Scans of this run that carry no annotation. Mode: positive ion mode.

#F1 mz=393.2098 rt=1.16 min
{"mass_to_charge": [102.0542, 133.0849, 149.0240, 150.0300, 164.9875, 168.0428, 168.1047, 181.0842, 183.0669, 189.1550, 193.1127, 203.0247, 205.0837, 207.0584, 216.0360, 225.0698, 225.0966, 233.1199, 235.0918, 237.1118, 248.1068, 263.0135, 303.1356, 306.1022, 327.0915, 333.2266, 377.3255, 393.2077], "i": [9, 9, 28, 11, 10, 11, 9, 12, 9, 10, 11, 9, 10, 9, 10, 9, 9, 13, 10, 9, 10, 9, 11, 9, 10, 9, 19, 100]}

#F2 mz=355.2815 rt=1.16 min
{"mass_to_charge": [103.0407, 114.0943, 153.0934, 157.0854, 162.0033, 164.0874, 171.1079, 172.1027, 183.0625, 183.0986, 184.1010, 185.0679, 187.0909, 195.0595, 195.1014, 197.0744, 198.0827, 209.0787, 211.0943, 221.0763, 225.0638, 225.1187, 241.0371, 247.0901, 275.1669, 301.1486, 350.7245, 355.2817], "i": [12, 14, 12, 12, 15, 19, 13, 32, 19, 56, 13, 14, 12, 17, 21, 23, 13, 20, 23, 13, 14, 13, 15, 15, 19, 13, 15, 100]}

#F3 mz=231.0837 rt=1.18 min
{"mass_to_charge": [101.0565, 109.0653, 109.1026, 113.9627, 121.1035, 125.0912, 130.9833, 133.8267, 143.1078, 147.1191, 151.0953, 156.1165, 165.0667, 183.1393, 187.1372, 195.0320, 196.1274, 197.1003, 197.1198, 198.0532, 201.0411, 208.0609, 210.0968, 212.1310, 212.1586, 215.0583, 218.0892, 231.0815], "i": [14, 10, 13, 13, 12, 11, 11, 10, 13, 13, 14, 15, 11, 12, 12, 11, 17, 18, 10, 13, 11, 13, 10, 10, 12, 12, 13, 100]}

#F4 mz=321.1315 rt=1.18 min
{"mass_to_charge": [91.0567, 99.0818, 100.9906, 101.9880, 106.0531, 123.0770, 152.1038, 158.0500, 161.0886, 175.0888, 183.0282, 187.0991, 191.0738, 195.1209, 229.0089, 230.0389, 250.0584, 253.1423, 274.9296, 275.0087, 278.2191, 279.0786, 293.1538, 296.7695, 303.1357, 319.1138, 319.1369, 321.1347], "i": [22, 19, 28, 18, 20, 17, 21, 21, 21, 21, 25, 22, 22, 22, 18, 19, 20, 18, 18, 22, 24, 17, 19, 27, 17, 20, 18, 100]}

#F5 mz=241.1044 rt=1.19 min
{"mass_to_charge": [85.0635, 85.1020, 95.0840, 99.0433, 113.0583, 113.1492, 123.0440, 127.0767, 139.1169, 141.0911, 153.0885, 165.0923, 176.9641, 176.9826, 179.0648, 181.0441, 183.1018, 195.0820, 197.0891, 197.1840, 199.0644, 202.0511, 211.1434, 214.0338, 223.1004, 223.1325, 225.1514, 241.1075], "i": [26, 30, 25, 34, 24, 30, 25, 29, 32, 28, 22, 32, 23, 27, 35, 31, 44, 23, 31, 24, 65, 28, 31, 29, 27, 23, 33, 100]}

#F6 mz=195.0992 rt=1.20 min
{"mass_to_charge": [89.0599, 123.0858, 125.0662, 126.9445, 135.0784, 136.0714, 140.0446, 147.0347, 152.0253, 152.9527, 153.0550, 161.1315, 167.9836, 171.0689, 172.0350, 176.0397, 176.1320, 177.0672, 177.1173, 177.1545, 178.0102, 179.0435, 184.0443, 185.0868, 186.0564, 186.1242, 192.0809, 195.0989], "i": [30, 22, 24, 16, 21, 16, 21, 18, 24, 16, 29, 15, 15, 18, 16, 20, 19, 17, 16, 15, 15, 21, 15, 15, 17, 19, 15, 100]}

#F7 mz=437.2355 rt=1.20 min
{"mass_to_charge": [111.0738, 127.0431, 172.1002, 181.0816, 183.0586, 183.1016, 183.1500, 187.1100, 205.0950, 209.0744, 213.0542, 239.1335, 251.0923, 251.1223, 253.1170, 261.0677, 265.1469, 270.0890, 272.0135, 276.1307, 294.1111, 297.0573, 301.1487, 317.0326, 378.2206, 401.1006, 418.2734, 437.2354], "i": [21, 16, 13, 19, 14, 37, 18, 16, 13, 14, 12, 14, 15, 19, 13, 15, 14, 14, 16, 13, 13, 15, 15, 13, 14, 13, 13, 100]}

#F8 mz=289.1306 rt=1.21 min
{"mass_to_charge": [99.0422, 107.0730, 107.0874, 114.0625, 115.0925, 121.1045, 139.0395, 143.0460, 146.1201, 168.1356, 176.0845, 180.1038, 182.0862, 183.1043, 185.0652, 187.0991, 191.0848, 211.0654, 213.0775, 217.1185, 230.0768, 231.0767, 234.1366, 243.0537, 271.1289, 287.1971, 287.2342, 289.1325], "i": [28, 43, 30, 34, 33, 28, 32, 34, 36, 32, 33, 29, 43, 47, 32, 36, 31, 27, 36, 42, 79, 32, 31, 28, 29, 32, 27, 100]}

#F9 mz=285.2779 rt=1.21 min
{"mass_to_charge": [109.0673, 115.0818, 121.0410, 135.1200, 137.0564, 139.1192, 155.0305, 157.0145, 160.0960, 167.0778, 171.0377, 177.0804, 177.1625, 187.0257, 189.1288, 198.0699, 204.9812, 225.1049, 229.2135, 231.1378, 239.1489, 240.0258, 245.0974, 248.9028, 251.1703, 263.0587, 265.2625, 283.1484], "i": [53, 52, 47, 69, 56, 56, 54, 54, 53, 78, 47, 48, 47, 48, 57, 51, 47, 50, 49, 56, 54, 48, 55, 50, 59, 61, 100, 47]}

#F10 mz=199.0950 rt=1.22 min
{"mass_to_charge": [75.9417, 95.0492, 99.0453, 103.0831, 124.0520, 127.0364, 139.0381, 139.0777, 140.0474, 153.0854, 155.1122, 156.0668, 156.9996, 159.0639, 163.1080, 169.0830, 171.0715, 171.0818, 178.0553, 180.0870, 181.0867, 181.9896, 182.1273, 183.0966, 184.0902, 186.0672, 187.0801, 199.0958], "i": [18, 38, 18, 14, 17, 15, 15, 17, 14, 14, 16, 14, 15, 15, 14, 18, 16, 16, 14, 14, 39, 16, 15, 15, 15, 16, 16, 100]}

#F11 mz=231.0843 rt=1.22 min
{"mass_to_charge": [84.0835, 95.0453, 109.0632, 111.0420, 113.0604, 115.0787, 125.0544, 126.0926, 127.0789, 129.0994, 135.0299, 143.1046, 159.0965, 169.0675, 170.0434, 172.0943, 173.0455, 185.0328, 189.0238, 200.0445, 201.0496, 212.0919, 212.1470, 213.1189, 215.0699, 215.1376, 220.0872, 231.0825], "i": [8, 9, 9, 6, 7, 10, 7, 12, 7, 7, 13, 9, 12, 7, 11, 16, 11, 9, 8, 10, 7, 7, 11, 9, 7, 7, 7, 100]}

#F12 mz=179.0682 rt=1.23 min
{"mass_to_charge": [83.0847, 97.0266, 98.0672, 99.0442, 112.9928, 118.0869, 118.9786, 119.0511, 130.9947, 131.0265, 135.0437, 137.0564, 137.9843, 141.8952, 143.0698, 143.1039, 147.0395, 150.0074, 153.0910, 158.0225, 160.0709, 161.0558, 161.0785, 167.0675, 168.0557, 168.9977, 175.9605, 179.0656], "i": [53, 47, 65, 55, 38, 60, 55, 72, 56, 40, 60, 36, 49, 62, 62, 53, 67, 76, 58, 38, 49, 74, 56, 65, 100, 59, 56, 73]}

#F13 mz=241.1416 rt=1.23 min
{"mass_to_charge": [99.0416, 109.1006, 110.0599, 113.0182, 115.1095, 129.0700, 135.1223, 138.0918, 143.1045, 145.0933, 153.0959, 153.1254, 155.0706, 158.9861, 166.9751, 181.0855, 181.1190, 183.1026, 185.0679, 195.1181, 204.1850, 207.1011, 222.9721, 223.0966, 224.0540, 224.1343, 233.0761, 241.1429], "i": [65, 32, 38, 36, 40, 40, 31, 31, 37, 35, 35, 33, 41, 34, 33, 65, 35, 35, 52, 35, 35, 35, 34, 34, 39, 34, 34, 100]}

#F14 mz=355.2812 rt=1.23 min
{"mass_to_charge": [99.0798, 110.0724, 114.0965, 135.0807, 152.1038, 157.0813, 158.9911, 181.0427, 181.0818, 183.0979, 184.1037, 186.1106, 191.0326, 195.0615, 195.1031, 205.0466, 207.0670, 211.0394, 223.0928, 227.0875, 240.1121, 243.1560, 247.0402, 261.0955, 305.2229, 333.9456, 339.1755, 355.2846], "i": [14, 14, 15, 13, 17, 30, 14, 14, 27, 36, 22, 13, 22, 15, 25, 16, 15, 14, 37, 13, 15, 16, 14, 15, 17, 14, 14, 100]}

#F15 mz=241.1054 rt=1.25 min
{"mass_to_charge": [83.0857, 93.0691, 95.0860, 107.0874, 119.0871, 121.1023, 156.0719, 158.9962, 162.0995, 164.0594, 167.0110, 179.0714, 180.0505, 181.0533, 181.0880, 181.1244, 184.0039, 194.0920, 198.0224, 204.0828, 207.1100, 213.1501, 222.0766, 222.1091, 223.0930, 223.1314, 225.1594, 241.1074], "i": [30, 36, 32, 39, 32, 39, 38, 38, 33, 32, 37, 41, 31, 31, 51, 56, 33, 32, 35, 31, 48, 31, 36, 36, 31, 32, 39, 100]}

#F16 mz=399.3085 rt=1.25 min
{"mass_to_charge": [125.0811, 143.1031, 157.0818, 157.1017, 166.9854, 183.0955, 188.0766, 198.0700, 199.0771, 199.0969, 206.0642, 209.0830, 214.1060, 215.1399, 225.0729, 225.1106, 227.0947, 239.0909, 239.1227, 240.0937, 241.2317, 292.1778, 299.1602, 379.2033, 380.2105, 388.1712, 397.0978, 399.3106], "i": [20, 22, 33, 21, 23, 34, 24, 20, 22, 20, 22, 24, 24, 23, 24, 58, 32, 76, 36, 22, 22, 22, 54, 21, 23, 24, 23, 100]}

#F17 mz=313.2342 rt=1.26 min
{"mass_to_charge": [91.0529, 103.0427, 109.0653, 123.1145, 130.1610, 138.9856, 139.0466, 140.1176, 149.0569, 149.0933, 165.0897, 166.0618, 183.0984, 184.0983, 187.0230, 199.0953, 209.1233, 226.1000, 229.2165, 237.0936, 239.1674, 266.1924, 268.8652, 271.2829, 275.2079, 278.1197, 302.1431, 313.2337], "i": [24, 29, 31, 31, 24, 30, 26, 30, 23, 28, 27, 24, 70, 26, 24, 31, 30, 24, 30, 27, 27, 32, 30, 25, 26, 26, 27, 100]}

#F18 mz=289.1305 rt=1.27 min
{"mass_to_charge": [97.0305, 99.0422, 127.0779, 130.0498, 132.1005, 149.0860, 153.0910, 155.1121, 164.9697, 173.0455, 182.0862, 198.0615, 199.0896, 200.0895, 205.0950, 208.0609, 223.0285, 223.1206, 227.0605, 229.0540, 230.0846, 235.1365, 239.0505, 243.2087, 255.1738, 267.1273, 287.1647, 289.1308], "i": [31, 26, 24, 26, 29, 25, 28, 30, 32, 29, 26, 29, 26, 25, 26, 28, 26, 36, 37, 25, 62, 32, 25, 32, 26, 37, 28, 100]}

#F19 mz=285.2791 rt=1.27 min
{"mass_to_charge": [87.0441, 90.0597, 102.0924, 115.0903, 117.0952, 143.1078, 149.1321, 167.0624, 170.0797, 170.9961, 173.1005, 193.1210, 201.0778, 209.0686, 215.0553, 222.0979, 225.0012, 225.0698, 225.1056, 227.0845, 239.1335, 244.0900, 252.1596, 256.1338, 261.1308, 268.0704, 269.1064, 285.2811], "i": [27, 29, 27, 39, 33, 35, 30, 29, 30, 32, 33, 58, 30, 63, 27, 36, 29, 26, 28, 35, 25, 29, 25, 29, 31, 26, 27, 100]}

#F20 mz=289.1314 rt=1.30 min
{"mass_to_charge": [76.0404, 101.0625, 106.0490, 114.0540, 130.1564, 138.0473, 139.0653, 141.0533, 167.1215, 168.0789, 168.9977, 171.0455, 174.0853, 176.9323, 183.0654, 185.1653, 191.1810, 195.0708, 199.0616, 205.0950, 210.1220, 212.0729, 217.1343, 230.0813, 237.0445, 267.0948, 271.1282, 289.1291], "i": [29, 24, 25, 22, 25, 27, 24, 23, 26, 22, 26, 25, 30, 22, 27, 25, 25, 22, 24, 27, 23, 43, 27, 53, 25, 30, 27, 100]}

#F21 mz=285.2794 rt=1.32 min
{"mass_to_charge": [99.0481, 104.0806, 121.0607, 123.1168, 130.1247, 135.0368, 139.1146, 150.0707, 157.0171, 167.0445, 170.0253, 172.0585, 178.0474, 192.1361, 195.1653, 197.0640, 197.9973, 198.9158, 204.0601, 208.0179, 208.0810, 213.0711, 217.1068, 218.1069, 221.1148, 258.0273, 266.1507, 273.0375], "i": [74, 63, 58, 54, 49, 59, 68, 51, 52, 51, 49, 95, 54, 53, 48, 100, 59, 50, 58, 59, 52, 50, 70, 50, 53, 55, 57, 52]}

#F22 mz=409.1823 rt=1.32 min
{"mass_to_charge": [130.1542, 166.0080, 181.0843, 182.0809, 183.1004, 189.1332, 203.0489, 207.0986, 209.0790, 210.1048, 211.0936, 223.0920, 224.1014, 225.1092, 235.1263, 235.1477, 239.0690, 239.1459, 252.1226, 260.0302, 263.0491, 265.1426, 275.0615, 281.0983, 335.0983, 406.2572, 407.2404, 409.1859], "i": [35, 38, 38, 40, 39, 43, 38, 38, 100, 51, 32, 57, 59, 63, 43, 34, 35, 33, 37, 39, 34, 50, 38, 34, 38, 37, 34, 84]}

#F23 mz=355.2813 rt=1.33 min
{"mass_to_charge": [111.0487, 140.0423, 142.0563, 147.1239, 156.0793, 166.0874, 183.0994, 184.1118, 185.0815, 195.0630, 197.0783, 211.0916, 213.0659, 216.0711, 224.0975, 227.0846, 233.1278, 256.2675, 261.0667, 269.1294, 277.0565, 292.1234, 295.0684, 322.6965, 335.1820, 338.1330, 338.1618, 355.2814], "i": [11, 11, 13, 13, 11, 12, 51, 12, 11, 11, 28, 18, 11, 15, 14, 12, 12, 12, 13, 12, 17, 11, 11, 11, 12, 13, 11, 100]}

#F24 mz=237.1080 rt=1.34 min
{"mass_to_charge": [80.9487, 87.0460, 93.0729, 106.0531, 114.0923, 121.0782, 127.0700, 133.0643, 139.0489, 144.1156, 149.0253, 162.0742, 163.0247, 174.0932, 174.1615, 177.1096, 189.1086, 191.1069, 195.1042, 197.0724, 201.0468, 201.1201, 214.9679, 217.0717, 218.1035, 219.0945, 221.1355, 237.1109], "i": [33, 39, 36, 40, 41, 40, 31, 39, 38, 47, 43, 50, 42, 30, 40, 29, 35, 43, 34, 40, 33, 32, 32, 42, 36, 37, 35, 100]}

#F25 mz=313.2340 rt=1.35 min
{"mass_to_charge": [91.0548, 95.0492, 110.0703, 113.0605, 127.1148, 127.1462, 138.0521, 139.0443, 157.0793, 165.0883, 176.1532, 179.1021, 180.0882, 183.0998, 183.1385, 188.9966, 197.9637, 203.1240, 211.1694, 225.0878, 231.0774, 233.1278, 243.2150, 262.1728, 270.1609, 272.0529, 283.1753, 313.2374], "i": [19, 17, 19, 16, 17, 16, 15, 15, 16, 17, 17, 17, 17, 39, 17, 15, 16, 16, 19, 18, 18, 22, 16, 18, 16, 16, 22, 100]}

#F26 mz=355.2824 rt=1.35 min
{"mass_to_charge": [109.0653, 145.0551, 157.0793, 181.0810, 183.0628, 183.0984, 184.0949, 185.0761, 195.0636, 199.0729, 199.1009, 200.1008, 203.1070, 204.1254, 205.0780, 209.0842, 217.0981, 221.0379, 223.0944, 224.0957, 230.9746, 240.0290, 263.0813, 274.9461, 313.0665, 319.1174, 327.0753, 355.2831], "i": [16, 22, 14, 17, 17, 54, 17, 28, 25, 14, 16, 18, 14, 14, 14, 14, 26, 14, 21, 14, 20, 13, 19, 15, 15, 17, 14, 100]}

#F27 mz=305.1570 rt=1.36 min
{"mass_to_charge": [83.1039, 95.0831, 106.0469, 112.0418, 115.0775, 116.0692, 119.0936, 129.0651, 132.1017, 133.0895, 147.1046, 149.0253, 190.0338, 192.0865, 220.0737, 238.0757, 243.0878, 245.1036, 257.2327, 259.0702, 259.1269, 268.0932, 285.1826, 286.1604, 303.1025, 303.1153, 303.1426, 305.1562], "i": [7, 7, 7, 6, 7, 7, 8, 7, 6, 6, 6, 6, 7, 7, 13, 16, 6, 7, 6, 6, 6, 8, 7, 6, 6, 6, 6, 100]}

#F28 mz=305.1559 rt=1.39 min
{"mass_to_charge": [91.0510, 122.0624, 129.0542, 144.0822, 151.0439, 153.0565, 155.0354, 167.1112, 169.0442, 173.0638, 175.0742, 177.0884, 179.0725, 181.0842, 190.0611, 193.1321, 200.0979, 203.0701, 207.0384, 217.0804, 220.0649, 228.1282, 230.9897, 237.0567, 285.2799, 286.2041, 291.1388, 305.1576], "i": [8, 7, 8, 7, 9, 6, 7, 6, 7, 9, 6, 7, 8, 7, 9, 8, 7, 8, 6, 7, 16, 6, 7, 6, 6, 7, 7, 100]}

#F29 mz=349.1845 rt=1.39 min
{"mass_to_charge": [89.0607, 151.1001, 169.0468, 181.0628, 181.0842, 183.0959, 185.0810, 190.0866, 191.0683, 205.1064, 205.1320, 207.1071, 211.0971, 230.9443, 232.0877, 240.1583, 245.0786, 253.0759, 268.0997, 270.1086, 275.1042, 305.0666, 308.1752, 331.1179, 333.2986, 347.2390, 347.4262, 349.1830], "i": [14, 11, 11, 11, 14, 10, 11, 10, 10, 9, 12, 14, 13, 11, 10, 10, 10, 11, 10, 13, 9, 9, 12, 11, 15, 11, 10, 100]}

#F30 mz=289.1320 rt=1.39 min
{"mass_to_charge": [84.0781, 99.0422, 101.0565, 113.0625, 118.0955, 121.0454, 123.0814, 127.0767, 133.0780, 139.0348, 157.0870, 175.1124, 179.0594, 181.0602, 185.0814, 191.0491, 192.0974, 195.0903, 197.0835, 201.0806, 212.0746, 230.0840, 233.1550, 243.0878, 244.1088, 271.1247, 271.2140, 289.1316], "i": [18, 15, 16, 15, 14, 18, 17, 16, 14, 14, 14, 15, 17, 14, 14, 15, 15, 16, 16, 18, 23, 33, 15, 15, 14, 14, 14, 100]}

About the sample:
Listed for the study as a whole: Homo sapiens, environmental samples
Acquired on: maXis
Preparation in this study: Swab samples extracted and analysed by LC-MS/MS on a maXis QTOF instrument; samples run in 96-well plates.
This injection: material: house floor surface
Title: Amazon skin and environmental samples
MassIVE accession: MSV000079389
